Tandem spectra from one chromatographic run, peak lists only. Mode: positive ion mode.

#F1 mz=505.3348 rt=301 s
(106.0776,13)
(110.0721,15)
(197.0093,13)
(198.8943,13)
(222.9827,16)
(234.8892,13)
(250.8944,15)
(323.8893,14)
(331.9414,12)
(346.9674,14)
(377.6616,14)
(380.1884,14)
(391.9050,14)
(505.3298,100)

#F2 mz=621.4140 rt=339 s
(125.0970,88)
(141.0545,99)
(264.9558,79)
(283.6899,89)
(296.0284,100)
(315.0956,86)
(342.2220,89)
(395.0556,82)
(477.9875,76)
(480.4897,79)
(488.8790,97)
(539.9931,76)
(619.2287,81)
(619.3672,88)

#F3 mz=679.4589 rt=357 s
(99.9848,12)
(222.8937,14)
(246.9741,12)
(321.2901,14)
(332.1516,11)
(378.0983,15)
(425.0387,12)
(479.9061,12)
(487.0348,11)
(507.0653,12)
(531.1765,11)
(560.9490,11)
(651.5449,11)
(679.4587,100)

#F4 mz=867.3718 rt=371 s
(106.0060,5)
(170.0625,6)
(311.2366,5)
(437.2016,18)
(437.2599,6)
(449.0771,5)
(453.1668,100)
(453.2300,11)
(454.1692,30)
(455.1636,10)
(537.3977,6)
(569.1091,5)
(720.0237,5)
(852.4515,5)

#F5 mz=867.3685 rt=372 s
(408.3622,5)
(409.3390,5)
(433.4361,5)
(437.1923,10)
(452.3860,5)
(453.1671,100)
(453.2828,5)
(454.1711,35)
(454.2243,10)
(455.1659,18)
(456.1661,5)
(456.2246,5)
(501.8508,5)
(636.8535,5)

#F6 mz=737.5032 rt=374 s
(104.1112,14)
(132.1048,14)
(263.0277,13)
(308.8671,14)
(343.1384,14)
(390.0853,13)
(435.8646,14)
(437.1936,21)
(438.1989,19)
(513.0497,12)
(517.9014,14)
(632.8566,12)
(683.1704,13)
(737.4984,100)

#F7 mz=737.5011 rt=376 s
(118.0944,13)
(166.0913,16)
(211.0365,14)
(265.0271,11)
(370.9088,13)
(382.2456,11)
(432.5220,13)
(436.2175,12)
(467.1932,11)
(542.1040,12)
(565.9745,11)
(589.7991,11)
(637.7919,12)
(737.4994,100)

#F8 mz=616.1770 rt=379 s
(137.0977,17)
(155.0058,22)
(206.0420,16)
(261.0363,16)
(345.1228,16)
(374.3012,19)
(406.3367,15)
(409.0660,32)
(447.0162,16)
(526.2000,20)
(557.1640,52)
(557.2068,19)
(614.2093,18)
(616.1748,100)

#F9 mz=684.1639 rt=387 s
(490.7664,17)
(519.1476,21)
(521.1369,70)
(522.1437,33)
(594.1736,59)
(595.1689,37)
(638.1712,22)
(639.1672,16)
(654.1691,24)
(655.1755,20)
(656.1733,100)
(657.1719,47)
(658.1731,18)
(682.1887,19)

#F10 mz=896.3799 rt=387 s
(184.0737,15)
(510.1138,16)
(537.3011,15)
(543.1596,12)
(565.1423,12)
(616.1737,100)
(616.2530,12)
(617.1797,83)
(618.1841,14)
(656.1739,16)
(657.2300,14)
(691.8746,12)
(725.0734,13)
(800.2136,12)

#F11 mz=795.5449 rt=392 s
(119.0034,10)
(140.0671,10)
(175.1341,11)
(243.0971,10)
(276.1705,10)
(306.8408,11)
(341.1346,12)
(616.1753,23)
(617.1886,10)
(632.6917,11)
(675.1823,10)
(678.1434,10)
(762.2081,13)
(795.5418,100)

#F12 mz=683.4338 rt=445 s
(134.0887,12)
(136.1196,10)
(185.0747,10)
(191.0099,12)
(210.9126,10)
(215.1777,10)
(273.1532,11)
(291.1990,10)
(293.2378,9)
(332.1956,9)
(355.3829,12)
(537.3923,10)
(656.2326,11)
(683.4307,100)

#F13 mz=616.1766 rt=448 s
(118.0924,11)
(166.0967,11)
(169.0714,12)
(335.1265,20)
(335.2225,12)
(337.1038,17)
(365.2612,11)
(455.3341,15)
(525.6348,12)
(555.1567,11)
(557.1689,17)
(558.1690,16)
(601.3016,11)
(616.1740,100)

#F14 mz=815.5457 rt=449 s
(104.1052,6)
(175.1341,6)
(184.0735,12)
(245.1096,6)
(301.1382,6)
(342.1267,6)
(527.2488,7)
(537.3953,100)
(537.5301,8)
(538.3988,28)
(539.3960,19)
(540.3986,7)
(547.3839,6)
(713.0326,6)

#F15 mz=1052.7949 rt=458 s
(123.9370,7)
(164.9252,5)
(313.2671,5)
(466.2099,5)
(522.4034,6)
(535.3541,7)
(536.8914,7)
(537.3928,100)
(538.3971,41)
(539.4025,14)
(540.3967,7)
(543.0672,5)
(648.0034,6)
(711.3563,5)

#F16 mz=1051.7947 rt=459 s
(140.0679,9)
(160.1405,12)
(360.8779,9)
(367.8786,9)
(536.6039,9)
(537.3936,100)
(537.4586,13)
(538.3979,27)
(539.3975,16)
(540.3737,14)
(604.2624,9)
(621.3570,9)
(630.2032,10)
(710.5442,9)

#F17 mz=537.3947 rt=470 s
(86.1083,8)
(138.1073,7)
(143.0138,8)
(163.0721,8)
(199.1161,9)
(199.1441,8)
(221.8564,7)
(233.0408,7)
(271.1591,7)
(287.8435,7)
(321.2405,8)
(347.9571,7)
(370.2010,7)
(537.3932,100)

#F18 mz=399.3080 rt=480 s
(96.0510,12)
(98.9876,16)
(139.0809,15)
(147.0836,11)
(157.0168,12)
(175.1552,15)
(184.0739,10)
(197.1575,12)
(214.1640,12)
(267.1252,11)
(287.1358,9)
(296.2984,10)
(311.1844,12)
(399.3089,100)

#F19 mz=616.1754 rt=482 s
(95.0135,15)
(130.9878,16)
(133.0869,14)
(240.9666,16)
(265.2151,16)
(282.8907,13)
(286.9372,13)
(316.2050,18)
(330.2275,14)
(525.3430,15)
(557.1733,22)
(595.0929,13)
(614.1008,13)
(616.1748,100)

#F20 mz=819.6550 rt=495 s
(95.0890,17)
(166.0939,17)
(184.0689,18)
(284.8597,17)
(305.2383,17)
(315.6641,18)
(346.2274,15)
(362.8636,16)
(363.2954,15)
(397.3745,16)
(413.6941,19)
(444.8707,15)
(537.3973,78)
(538.4003,100)

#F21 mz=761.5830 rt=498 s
(85.9736,16)
(124.9970,23)
(184.0729,100)
(242.1079,11)
(328.2579,10)
(349.1743,10)
(360.2632,12)
(362.2354,14)
(449.9457,14)
(475.2235,13)
(489.4772,11)
(537.4765,11)
(570.9985,12)
(624.5084,12)

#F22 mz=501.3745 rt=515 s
(132.1003,12)
(149.0210,10)
(256.7949,8)
(286.9337,11)
(317.8720,7)
(343.0798,7)
(349.0407,10)
(361.2639,10)
(371.1618,8)
(383.1519,9)
(428.1760,10)
(428.8920,7)
(459.2446,9)
(501.3753,100)

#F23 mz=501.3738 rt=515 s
(129.0520,8)
(162.9020,6)
(166.9995,9)
(237.9641,7)
(241.9919,6)
(280.1488,7)
(297.1823,7)
(340.2137,7)
(381.1970,6)
(434.3595,7)
(437.4556,7)
(443.3375,6)
(463.1846,8)
(501.3762,100)

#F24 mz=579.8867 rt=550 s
(99.0825,78)
(184.0813,88)
(188.1033,93)
(200.1219,100)
(202.0383,87)
(233.1743,86)
(251.1246,79)
(264.8590,80)
(283.1748,87)
(305.2413,79)
(327.2180,79)
(381.0342,91)
(484.9187,88)
(492.9711,83)

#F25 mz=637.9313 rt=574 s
(87.0428,100)
(117.0911,66)
(175.1291,45)
(188.0981,35)
(200.1206,83)
(203.1290,66)
(233.1776,32)
(235.2097,34)
(283.2688,58)
(284.8122,64)
(285.8090,51)
(359.2231,33)
(383.3041,34)
(447.0669,33)

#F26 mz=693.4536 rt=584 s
(95.0871,7)
(171.1140,7)
(211.0919,8)
(211.1146,11)
(227.1039,7)
(437.2117,15)
(505.3497,14)
(506.3483,12)
(533.9105,9)
(554.0683,7)
(690.4426,15)
(691.4365,12)
(691.6132,7)
(693.4509,100)

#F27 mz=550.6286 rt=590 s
(83.0463,12)
(109.0983,10)
(119.0816,15)
(167.1383,11)
(175.1289,11)
(216.0970,11)
(230.0915,10)
(232.1949,10)
(239.1217,12)
(308.2946,12)
(311.3842,10)
(456.4925,13)
(541.0958,11)
(550.6278,100)

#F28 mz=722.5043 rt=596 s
(150.8392,17)
(184.0680,17)
(285.8056,14)
(315.1947,19)
(377.9286,14)
(385.1467,16)
(385.3066,19)
(421.2282,15)
(473.5092,19)
(550.3972,14)
(551.3295,33)
(685.4342,100)
(686.4325,20)
(690.3180,14)

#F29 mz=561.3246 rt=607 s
(159.9624,14)
(184.0686,13)
(184.8948,13)
(223.0871,14)
(281.2950,13)
(282.2961,16)
(309.3395,13)
(334.0606,13)
(337.1085,13)
(358.1577,13)
(469.3190,14)
(559.3758,42)
(559.4183,30)
(561.3221,100)

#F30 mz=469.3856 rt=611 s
(56.0169,12)
(99.0845,13)
(140.1354,9)
(162.9097,9)
(168.0725,9)
(193.0786,9)
(282.0854,9)
(284.8733,9)
(339.1368,9)
(419.3781,11)
(447.0748,15)
(466.5374,9)
(467.5330,9)
(469.3843,100)

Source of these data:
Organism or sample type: Mus musculus
MS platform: maXis
Health: healthy
Sex: female
Extract: ethanol-water (9:1)
Genotype: germ free
Method: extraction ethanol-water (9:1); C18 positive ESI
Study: 3D Germ Free and Specific Pathogen Free Mice
Tags: mouse
